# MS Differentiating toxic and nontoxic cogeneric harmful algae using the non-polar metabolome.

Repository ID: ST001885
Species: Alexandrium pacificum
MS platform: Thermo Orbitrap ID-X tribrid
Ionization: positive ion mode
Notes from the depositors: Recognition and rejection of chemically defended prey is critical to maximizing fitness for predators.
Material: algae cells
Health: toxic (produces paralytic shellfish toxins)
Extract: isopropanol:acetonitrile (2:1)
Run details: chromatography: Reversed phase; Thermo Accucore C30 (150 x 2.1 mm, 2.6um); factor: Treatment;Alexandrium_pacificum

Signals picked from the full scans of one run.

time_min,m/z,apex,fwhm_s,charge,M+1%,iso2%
5.46,667.530,2.5e6,4,1,42,9
5.46,693.614,1.3e6,6,1,45,13
5.46,649.519,1.1e6,4,1,50,-
5.46,782.593,8.3e5,6,1,50,-
5.46,717.578,7.0e5,6,1,54,-
5.47,1356.034,1.7e6,4,1,87,46
5.47,452.483,9.9e5,4,1,25,-
5.47,719.630,9.6e5,5,1,52,-
5.47,705.486,9.5e5,4,1,47,-
5.47,711.567,9.3e5,4,1,46,-
5.48,886.677,1.6e6,4,1,62,18
5.49,1012.724,2.6e6,4,1,65,22
5.49,914.708,6.9e5,6,1,74,-
5.50,1096.817,1.5e6,4,1,80,28
5.50,956.755,1.3e6,5,1,56,28
5.50,970.771,1.1e6,4,1,54,22
5.51,815.559,3.3e6,6,1,58,19
5.51,838.634,3.2e6,5,1,61,19
5.51,593.456,2.2e6,4,1,46,11
5.51,1082.802,2.2e6,4,1,68,28
5.51,1040.755,1.1e6,5,1,77,33
5.51,615.438,6.1e5,6,1,45,-
5.51,910.677,5.4e5,6,1,54,-
5.52,610.483,3.4e6,5,1,45,8
5.54,792.575,1.0e6,5,1,57,-
5.54,638.514,7.8e5,4,1,43,-
5.54,980.755,5.6e5,6,1,71,-
5.57,733.609,1.5e6,6,1,51,-
5.57,840.573,5.5e5,6,1,53,18
5.57,416.373,5.4e5,10,1,27,-
5.58,413.266,9.0e5,7,-,-,-
5.59,436.342,1.5e6,16,1,31,-
5.61,523.472,8.0e5,4,1,40,-
5.61,631.452,6.0e5,4,1,37,-
5.62,558.509,1.8e6,5,1,32,-
5.62,583.633,8.7e5,2,-,-,-
5.65,1129.955,2.9e6,4,1,71,26
5.66,900.693,5.9e5,6,1,60,24
5.67,549.488,1.8e6,4,1,51,-
5.67,1326.866,7.3e5,5,1,91,60
5.67,1151.016,7.1e5,3,1,66,23
5.67,1094.729,6.8e5,4,1,108,39
5.67,638.572,6.2e5,4,1,40,-
5.67,1497.171,5.1e5,3,1,82,40
5.68,994.713,8.0e5,7,1,48,-
5.69,832.607,2.0e6,4,1,55,14
5.69,1048.000,5.9e5,4,1,69,-
5.69,1042.792,5.2e5,4,1,84,-
5.70,715.527,1.6e6,4,1,57,-
5.70,526.567,1.3e6,7,1,40,10
5.70,639.496,1.3e6,4,1,34,12
5.70,962.011,1.2e6,6,1,59,26
5.70,503.491,7.6e5,7,1,36,-
5.70,778.598,6.2e5,4,1,50,-
5.70,749.677,6.1e5,4,1,64,-
5.71,507.525,2.0e6,5,1,47,8
5.71,693.614,1.3e6,4,1,53,11
5.71,871.786,7.3e5,8,1,68,31
5.71,554.598,5.4e5,7,1,42,-
5.72,634.541,3.6e6,5,1,38,11
5.72,988.724,3.5e6,4,1,74,22
5.72,665.512,3.2e6,4,1,36,10
5.72,594.630,1.2e6,4,1,43,-
5.72,707.594,9.8e5,7,-,-,-
5.72,729.575,9.0e5,4,1,45,-
5.72,608.645,8.0e5,4,1,43,-
5.72,738.603,6.3e5,6,1,57,-
5.72,719.630,6.3e5,4,1,40,-
5.72,938.708,5.4e5,6,1,66,-
5.73,1058.802,3.5e6,4,1,72,28
5.73,1016.755,1.4e6,5,1,81,36
5.74,778.667,2.8e6,4,1,50,12
5.74,1072.817,2.0e6,4,1,84,31
5.74,849.517,1.3e6,4,1,65,17
5.74,834.730,9.2e5,4,1,54,23
5.74,688.588,7.5e5,5,1,70,-
5.74,993.679,6.6e5,5,1,53,-
5.75,820.714,2.0e6,4,1,44,13
5.75,907.522,1.7e6,4,1,72,17
5.75,766.577,1.4e6,7,1,66,19
5.75,942.549,9.8e5,4,1,39,-
5.75,912.692,7.1e5,5,1,55,14
5.76,996.786,6.0e5,5,1,57,-
5.77,1026.653,1.8e6,5,1,78,26
5.77,1040.669,1.6e6,4,1,72,27
5.77,686.572,1.2e6,6,1,49,-
5.77,938.540,1.1e6,4,-,-,-
5.77,982.771,8.7e5,5,1,66,26
5.77,961.530,7.8e5,6,1,72,24
5.80,1122.833,3.4e6,4,1,75,30
5.80,1038.739,3.3e6,6,1,81,30
5.80,1066.771,2.6e6,4,1,71,25
5.80,1043.695,1.3e6,4,1,68,28
5.84,649.517,2.7e6,5,1,47,11
5.84,672.593,2.5e6,4,1,43,11
5.84,616.551,5.7e5,5,-,-,-
5.86,758.222,2.1e6,4,1,63,33
5.86,568.530,1.3e6,5,1,38,6
5.86,610.577,7.6e5,5,1,36,8
5.86,540.499,5.7e5,6,1,30,-
5.87,523.472,9.0e5,5,1,41,7
5.87,545.454,6.1e5,5,1,36,-
5.88,615.496,2.2e6,5,1,42,10
5.88,1208.003,6.0e5,3,1,70,38
5.88,798.682,5.8e5,6,1,45,15
5.89,1084.839,6.1e5,4,1,69,28
5.89,507.525,5.6e5,5,1,35,-
5.93,636.556,7.7e5,4,1,38,10
5.97,762.603,6.9e5,5,1,58,18
5.98,916.724,1.2e6,5,1,56,-
5.99,958.771,2.8e6,5,1,61,19
5.99,888.692,1.5e6,5,1,56,19
5.99,893.648,7.0e5,5,1,64,19
6.00,972.786,1.8e6,5,1,71,21
6.01,660.556,7.5e5,6,1,46,12
6.03,629.550,8.4e5,9,1,45,11
6.05,1084.839,6.2e5,5,1,78,25
6.06,590.493,7.3e5,7,1,40,13
6.06,996.786,6.6e5,6,1,62,23
6.07,1022.802,3.0e6,6,1,74,26
6.07,966.739,2.3e6,6,1,70,19
6.07,982.771,9.8e5,6,1,64,18
6.07,1166.754,9.6e5,5,1,74,30
6.07,912.692,5.7e5,6,1,56,-
6.08,938.708,3.1e6,6,1,61,16
6.08,943.663,1.3e6,5,1,55,19
6.11,747.625,6.9e5,4,1,49,14
6.12,610.541,9.8e5,6,1,34,8
6.12,769.607,8.7e5,4,1,51,17
6.12,1110.833,5.8e5,6,1,89,39
6.13,902.708,6.8e5,5,1,63,24
6.13,568.566,3.1e6,4,1,42,-
6.13,1280.075,1.2e6,4,1,91,40
6.13,930.739,7.8e5,4,1,50,17
6.13,907.663,7.1e5,4,1,60,19
6.13,972.786,5.3e5,5,1,77,27
6.16,832.606,1.7e6,5,1,46,12
6.18,652.672,3.4e6,6,1,43,9
6.19,565.567,3.4e6,4,1,43,10
6.19,666.687,3.2e6,6,1,48,10
6.19,1054.684,2.2e6,5,1,87,26
6.19,610.625,1.3e6,5,1,42,9
6.19,966.572,9.3e5,5,-,-,-
6.19,820.606,6.1e5,5,1,43,14
6.20,1068.700,1.8e6,5,1,96,27
6.20,952.724,1.2e6,6,1,58,19
6.20,980.755,1.0e6,6,1,66,-
6.20,957.679,9.8e5,6,1,62,-
6.20,636.556,9.0e5,5,1,40,8
6.21,1036.818,5.9e5,5,1,52,-
6.22,830.687,6.3e5,4,1,60,18
6.27,958.771,7.2e5,5,1,66,17
6.28,1060.818,1.1e6,4,1,84,25
6.28,990.739,9.3e5,4,1,53,-
6.28,1074.833,7.8e5,4,1,65,27
6.28,1070.823,6.8e5,4,1,68,24
6.28,1018.771,5.6e5,4,1,70,-
6.31,616.509,1.6e6,5,1,45,13
6.31,925.488,1.5e6,4,1,76,41
6.31,712.588,1.4e6,4,1,47,7
6.31,959.493,8.2e5,4,1,76,49
6.31,894.718,5.7e5,5,1,72,18
6.31,965.481,5.6e5,5,1,69,34
6.31,1030.603,5.1e5,4,1,71,51
6.32,943.499,3.7e6,4,1,76,36
6.32,984.786,3.4e6,4,1,65,23
6.32,998.802,2.5e6,4,1,63,21
6.32,880.703,1.1e6,4,1,43,-
6.32,810.625,7.6e5,4,1,57,-
6.32,830.630,6.4e5,4,1,59,-
6.32,1015.792,6.0e5,4,1,60,25
6.32,792.671,5.7e5,4,1,53,25
6.33,691.527,2.6e6,6,1,54,10
6.33,914.708,2.4e6,4,1,64,16
6.33,942.739,1.3e6,4,1,72,19
6.33,866.708,1.1e6,4,1,59,21
6.34,908.755,2.7e6,4,1,67,23
6.34,838.677,1.8e6,4,1,58,15
6.34,922.771,1.5e6,4,1,72,24
6.34,644.561,1.4e6,4,1,51,14
6.34,714.603,1.1e6,5,1,52,16
6.34,940.724,7.8e5,5,1,53,-
6.34,919.664,7.0e5,5,1,64,-
6.34,843.632,5.6e5,4,1,55,-
6.34,649.517,5.3e5,4,1,41,-
6.35,1008.786,1.3e6,5,1,75,-
6.35,900.729,1.3e6,4,1,59,19
6.35,1010.802,1.2e6,4,1,61,24
6.35,938.708,1.0e6,6,1,61,-
6.35,660.556,7.5e5,6,1,48,-
6.35,769.607,5.8e5,6,1,50,16
6.36,1022.802,8.2e5,6,1,72,-
6.37,747.625,1.4e6,7,1,49,-
6.37,966.739,7.2e5,6,1,65,-
6.39,842.687,9.6e5,6,1,65,-
6.39,1254.866,8.9e5,4,1,68,29
6.39,1034.802,5.9e5,7,1,78,-
6.40,906.661,1.7e6,4,1,67,24
6.40,866.630,1.1e6,3,1,61,19
6.40,883.585,9.8e5,4,1,65,21
6.40,672.593,8.4e5,4,1,65,16
6.41,1054.684,9.1e5,4,1,77,28
6.41,948.708,5.6e5,4,1,66,23
6.42,1070.823,1.2e6,4,1,74,31
6.42,911.745,7.9e5,4,1,51,18
6.42,1068.700,7.3e5,4,1,79,33
6.42,788.661,5.6e5,3,1,58,-
6.43,857.648,1.2e6,4,1,68,15
6.43,880.724,9.6e5,3,1,67,-
6.43,990.739,5.7e5,5,1,61,-
6.43,1046.744,5.7e5,17,1,64,28
6.43,952.703,5.3e5,4,1,64,-
6.43,1060.818,5.1e5,4,1,87,-
6.44,852.693,1.5e6,4,1,55,13
6.44,720.662,9.0e5,4,1,41,-
6.44,762.709,8.6e5,4,1,58,-
6.44,883.664,7.3e5,3,1,50,-
6.44,1264.933,5.9e5,3,1,81,25
6.44,906.740,5.1e5,4,1,59,-
6.45,832.241,2.0e6,3,1,61,40
6.45,697.586,1.6e6,4,1,56,13
6.45,878.708,9.3e5,4,1,58,-
6.45,854.630,8.6e5,6,1,56,-
6.45,964.724,7.0e5,8,1,76,-
6.45,746.677,5.8e5,5,1,38,-
6.46,586.541,4.1e6,3,1,37,5
6.46,1160.003,4.1e6,3,1,84,33
6.46,675.604,2.7e6,5,1,46,13
6.46,723.601,1.1e6,4,1,45,12
6.46,1155.047,8.4e5,3,1,88,34
6.46,872.698,8.4e5,4,1,62,-
6.46,1094.754,7.8e5,3,1,72,30
6.46,1380.913,5.5e5,4,1,87,48
6.47,701.619,2.3e6,4,1,48,12
6.47,890.708,1.6e6,4,1,58,15
6.47,551.503,1.2e6,3,1,43,-
6.47,960.786,9.9e5,4,1,41,-
6.47,1474.952,6.2e5,4,1,105,56
6.47,974.802,5.4e5,4,1,58,-
6.47,920.698,5.1e5,8,1,66,-
6.48,1181.063,1.7e6,3,1,82,34
6.48,642.525,1.4e6,4,-,-,-
6.48,902.687,7.1e5,16,-,-,-
6.48,896.698,6.6e5,7,1,61,-
6.49,577.519,3.1e6,4,1,40,7
6.49,1207.078,1.8e6,3,1,74,41
6.49,371.316,1.7e6,36,-,-,-
6.49,313.274,9.7e5,4,1,18,-
6.49,946.713,8.2e5,7,1,65,-
6.49,878.687,7.3e5,8,-,-,-
6.49,1104.063,7.2e5,3,1,88,-
6.49,864.692,7.0e5,8,1,58,-
6.49,339.289,6.4e5,3,-,-,-
6.49,899.818,6.0e5,4,1,71,-
6.49,640.588,5.4e5,4,1,64,-
6.49,710.593,5.2e5,3,1,46,-
6.49,940.723,3.7e6,4,1,62,21
6.49,743.559,2.7e6,4,1,47,12
6.49,922.713,1.4e6,9,1,66,22
6.49,525.488,8.1e5,4,1,30,-
6.49,917.727,5.8e5,3,-,-,-
6.50,610.661,3.2e6,4,1,38,12
6.50,1010.802,1.5e6,5,1,74,-
6.50,1024.817,1.2e6,4,1,58,-
6.50,643.528,8.3e5,6,1,40,-
6.50,766.635,7.6e5,5,1,65,-
6.50,748.567,7.4e5,8,1,56,-
6.50,968.755,6.4e5,4,1,63,34
6.50,542.514,6.1e5,4,1,50,-
6.50,554.598,5.4e5,4,1,31,-
6.51,638.572,1.7e6,4,1,42,-
6.51,648.593,1.2e6,4,1,48,-
6.51,790.656,1.1e6,4,1,40,-
6.51,685.499,7.4e5,4,-,-,-
6.51,838.677,6.5e5,4,1,60,-
6.52,535.556,1.0e6,4,1,38,-
6.52,730.598,7.3e5,4,1,54,-
6.52,622.661,6.3e5,4,1,47,-
6.53,856.703,5.9e5,5,1,58,-
6.53,769.574,5.3e5,4,1,67,-
6.54,895.621,2.3e6,3,1,58,19
6.54,662.572,2.1e6,4,1,54,9
6.54,918.698,1.5e6,3,1,55,-
6.54,903.691,5.5e5,13,-,-,-
6.54,904.724,5.2e5,3,1,64,-
6.55,1254.866,2.3e6,4,1,67,29
6.55,876.672,8.7e5,13,-,-,-
6.56,1372.832,9.6e5,4,1,77,33
6.56,742.656,6.9e5,3,1,55,-
6.56,868.703,6.1e5,3,1,52,-
6.57,840.671,1.6e6,4,1,51,11
6.58,885.600,3.2e6,4,1,65,20
6.58,950.723,2.5e6,3,1,87,24
6.58,964.739,1.9e6,3,1,64,-
6.58,868.645,1.8e6,4,1,61,26
6.58,826.713,1.7e6,4,1,62,16
6.58,1355.805,1.1e6,4,1,86,35
6.58,1116.771,1.1e6,4,1,67,24
6.58,892.645,9.2e5,3,1,79,25
6.58,907.656,6.8e5,3,1,38,-
6.58,764.574,5.6e5,36,-,-,-
6.59,1194.785,2.4e6,4,1,82,32
6.59,703.564,1.4e6,4,1,45,13
6.59,726.640,1.2e6,3,1,53,13
6.59,675.604,7.6e5,4,1,45,-
6.59,728.583,6.0e5,3,1,49,-
6.59,852.671,5.9e5,4,1,47,-
6.59,758.609,5.8e5,12,1,71,-
6.59,898.750,5.4e5,4,1,61,-
6.60,804.614,2.5e6,3,1,58,19
6.60,942.739,9.9e5,9,1,40,-
6.60,1012.818,7.3e5,8,-,-,-
6.60,592.509,6.5e5,3,1,36,-
6.60,944.755,2.4e6,3,1,59,19
6.60,856.645,7.8e5,4,1,70,-
6.60,1164.901,5.2e5,3,1,79,28
6.61,921.679,2.0e6,4,1,55,25
6.61,748.567,8.3e5,4,1,46,-
6.62,568.530,1.5e6,4,1,34,-
6.62,573.485,5.5e5,3,1,31,-
6.63,971.695,2.6e6,4,1,65,23
6.63,886.713,2.1e6,4,1,62,24
6.63,551.503,1.7e6,4,1,39,5
6.63,638.608,9.7e5,4,1,47,-
6.63,596.561,8.3e5,4,1,39,-
6.63,928.760,7.0e5,3,1,85,-
6.64,997.710,6.0e5,4,1,68,-
6.65,798.640,1.3e6,5,1,58,18
6.65,1386.848,9.7e5,4,1,69,31
6.65,1369.821,9.7e5,4,1,77,39
6.65,1020.786,8.5e5,4,1,85,-
6.66,1062.833,3.8e6,4,1,78,26
6.66,1076.849,2.5e6,4,1,80,31
6.66,1250.917,1.2e6,3,1,79,36
6.66,1582.138,7.7e5,3,1,90,64
6.66,883.643,5.8e5,4,-,-,-
6.66,877.675,5.8e5,12,-,-,-
6.66,1013.821,5.7e5,8,-,-,-
6.66,1200.901,5.5e5,3,1,75,-
6.67,878.687,3.2e6,7,1,59,16
6.67,906.718,1.5e6,6,-,-,-
6.67,1099.709,1.4e6,4,1,73,26
6.67,972.729,1.1e6,9,1,63,-
6.67,618.525,1.0e6,3,-,-,-
6.67,761.641,9.6e5,3,1,62,-
6.67,906.776,9.4e5,4,1,60,14
6.67,862.713,8.2e5,3,1,41,-
6.67,854.687,7.6e5,9,1,52,-
6.67,943.743,6.2e5,4,-,-,-
6.67,932.734,5.3e5,3,-,-,-
6.68,904.703,2.6e6,12,-,-,-
6.68,898.713,1.0e6,9,1,55,32
6.68,858.660,5.7e5,3,-,-,-
6.68,688.588,5.4e5,3,1,51,-
6.68,818.630,5.3e5,4,1,83,-
6.69,598.577,2.0e6,4,1,39,-
6.69,1120.769,1.9e6,3,1,69,-
6.69,692.583,1.4e6,3,1,42,-
6.69,974.781,5.7e5,6,1,74,-
6.69,870.718,5.1e5,5,1,60,-
6.70,906.260,2.9e6,3,1,70,44
6.70,910.692,2.3e6,3,1,79,-
6.70,934.692,2.0e6,3,1,70,-
6.70,911.616,1.8e6,3,1,62,-
6.70,976.739,1.5e6,4,1,79,-
6.70,990.755,1.1e6,3,1,79,-
6.70,740.640,8.3e5,4,1,68,-
6.70,904.761,7.9e5,4,-,-,-
6.70,806.687,7.5e5,3,1,62,-
6.70,928.703,6.8e5,8,1,58,-
6.70,766.656,5.8e5,4,1,45,80
6.71,894.661,3.1e6,3,1,60,21
6.71,784.624,1.2e6,6,1,63,-
6.71,698.572,7.9e5,3,1,56,-
6.71,882.718,7.6e5,4,-,-,-
6.71,994.723,7.3e5,3,1,52,-
6.71,872.698,7.2e5,7,1,78,-
6.71,884.755,6.1e5,3,1,42,-
6.72,806.630,3.6e6,3,1,54,19
6.72,1502.984,2.0e6,3,1,81,47
6.72,948.729,2.0e6,8,1,81,-
6.72,742.598,1.5e6,3,1,44,-
6.72,1332.913,7.4e5,6,1,114,38
6.72,856.645,6.3e5,4,-,-,-
6.73,887.569,3.9e6,3,1,61,18
6.73,934.711,3.5e6,4,1,58,-
6.74,680.703,3.2e6,3,1,49,-
6.74,1118.787,2.8e6,3,1,85,39
6.74,694.719,2.6e6,3,1,54,18
6.74,1047.818,1.9e6,3,1,64,30
6.74,968.757,1.3e6,4,1,62,-
6.74,1761.403,8.6e5,3,1,115,88
6.74,664.588,8.0e5,4,1,53,-
6.74,638.656,6.7e5,4,1,29,-
6.74,1022.750,6.5e5,3,-,-,-
6.75,812.698,3.5e6,4,1,56,13
6.75,782.645,1.2e6,6,1,70,-
6.75,1150.886,1.2e6,3,1,77,32
6.75,1122.785,1.0e6,3,1,57,-
6.75,876.672,7.5e5,3,-,-,-
